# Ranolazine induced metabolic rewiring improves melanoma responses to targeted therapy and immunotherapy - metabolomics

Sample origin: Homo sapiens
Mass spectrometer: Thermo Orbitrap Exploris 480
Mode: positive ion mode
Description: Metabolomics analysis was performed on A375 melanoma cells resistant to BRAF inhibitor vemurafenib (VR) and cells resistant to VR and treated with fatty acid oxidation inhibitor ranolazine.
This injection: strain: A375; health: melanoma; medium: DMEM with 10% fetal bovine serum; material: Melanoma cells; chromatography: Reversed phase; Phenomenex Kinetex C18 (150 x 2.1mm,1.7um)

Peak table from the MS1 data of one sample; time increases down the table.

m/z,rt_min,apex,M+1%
177.127,2.17,4.6e4,-
295.190,2.17,2.8e5,21
255.195,2.17,1.9e5,-
271.188,2.17,1.4e5,-
114.074,2.18,2.0e5,-
117.066,2.18,1.4e5,-
137.082,2.18,1.2e5,-
135.079,2.18,1.2e5,-
237.185,2.18,6.4e4,-
108.056,2.18,6.4e4,-
277.177,2.18,6.0e4,-
402.191,2.18,5.3e4,-
175.131,2.18,5.1e4,-
466.329,2.18,2.8e5,-
302.305,2.18,2.1e5,-
172.170,2.18,1.9e5,-
159.969,2.18,1.1e5,-
183.988,2.18,7.1e4,-
398.327,2.18,6.4e4,-
172.956,2.19,1.9e5,-
100.063,2.19,1.7e5,-
154.098,2.19,7.3e4,-
531.107,2.19,6.1e4,-
84.056,2.19,5.3e4,-
211.169,2.19,4.5e4,-
111.092,2.19,1.0e6,-
112.087,2.19,6.4e5,-
101.071,2.19,6.1e5,-
97.076,2.19,6.0e5,-
153.113,2.19,5.7e5,-
74.060,2.19,4.3e5,-
99.092,2.19,3.4e5,-
155.129,2.19,3.4e5,-
494.073,2.19,3.3e5,-
70.065,2.19,3.1e5,-
95.061,2.19,2.7e5,-
151.098,2.19,2.5e5,-
72.081,2.19,2.3e5,-
227.408,2.19,2.1e5,-
103.087,2.19,2.0e5,-
152.118,2.19,1.8e5,-
100.039,2.19,1.7e5,-
101.107,2.19,1.6e5,-
114.103,2.19,1.6e5,-
194.140,2.19,1.5e5,-
169.145,2.19,1.5e5,-
131.082,2.19,1.3e5,-
125.107,2.19,1.2e5,-
154.134,2.19,1.1e5,-
119.082,2.19,9.6e4,-
71.060,2.19,9.4e4,-
141.085,2.19,9.2e4,-
130.134,2.19,9.1e4,-
122.521,2.19,8.6e4,-
141.066,2.19,7.3e4,-
201.185,2.19,7.2e4,-
383.063,2.19,7.1e4,-
142.134,2.19,7.0e4,-
139.098,2.19,6.9e4,-
413.288,2.19,6.8e4,-
89.071,2.19,6.5e4,-
586.453,2.19,6.3e4,-
75.055,2.19,4.9e4,-
778.576,2.19,4.7e4,-
156.077,2.19,4.5e4,-
156.150,2.19,4.3e4,-
110.071,2.20,6.8e5,-
88.076,2.20,3.4e5,-
304.300,2.20,2.8e5,26
101.035,2.20,2.6e5,-
136.087,2.20,2.3e5,-
313.530,2.20,2.1e5,-
161.082,2.20,1.6e5,-
96.056,2.20,1.2e5,-
542.426,2.20,1.2e5,-
129.066,2.20,1.1e5,-
72.044,2.20,1.1e5,-
391.306,2.20,9.0e4,-
467.333,2.20,8.9e4,-
314.528,2.20,8.7e4,-
175.098,2.20,8.5e4,-
155.993,2.20,7.6e4,-
421.767,2.20,7.5e4,-
258.279,2.20,7.2e4,-
115.123,2.20,7.0e4,-
616.463,2.20,6.6e4,-
821.626,2.20,6.1e4,-
166.134,2.20,5.8e4,-
144.066,2.20,5.3e4,-
133.079,2.20,5.2e4,-
823.605,2.20,4.7e4,-
445.771,2.20,4.3e4,-
179.107,2.20,4.1e5,-
454.374,2.20,1.1e5,-
498.400,2.20,9.2e4,-
611.185,2.20,6.9e4,54
584.322,2.20,6.9e4,-
604.288,2.20,6.3e4,-
351.274,2.20,5.6e4,-
444.764,2.20,5.6e4,-
